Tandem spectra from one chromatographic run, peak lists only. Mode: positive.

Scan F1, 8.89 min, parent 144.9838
strong (>30%): 121.9664 123.9647
medium (5-30%): 103.9560 105.9578 122.9689 131.9615 133.9581

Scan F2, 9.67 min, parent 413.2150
strong (>30%): 413.2159
medium (5-30%): 196.0033 325.1502 381.1757 382.1837 383.1918 410.3768

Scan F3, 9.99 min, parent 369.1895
strong (>30%): 222.8721 224.9994 287.8996 324.3320 331.9235 367.2542

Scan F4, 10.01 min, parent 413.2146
strong (>30%): 413.2160
medium (5-30%): 130.1621 351.1940 381.1983 382.1814
weak (<5%): 305.1395 319.1577 411.1744

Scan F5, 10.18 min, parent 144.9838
strong (>30%): 121.9677
medium (5-30%): 103.9554 105.9580 123.9634 131.9627 133.9618
weak (<5%): 132.0756

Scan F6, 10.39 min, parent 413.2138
strong (>30%): 413.2127
medium (5-30%): 140.1334 381.1829 383.1994

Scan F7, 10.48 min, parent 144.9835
strong (>30%): 121.9673
medium (5-30%): 103.9550 105.9591 120.0742 123.9646 131.9617 133.9637
weak (<5%): 122.9677 132.0704

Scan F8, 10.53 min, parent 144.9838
strong (>30%): 121.9683
medium (5-30%): 103.9546 123.9652 131.9613
weak (<5%): 132.9617 133.9621

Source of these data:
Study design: Soil samples, solvent and system blanks, and retention time standard mixes supporting a 3D LC-MS imaging study of tomato and pepper plants. The runs are support data with no treatment comparison.
Run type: blank
Dataset: 3D Nightshades Soils, Blanks, Standards
Accession: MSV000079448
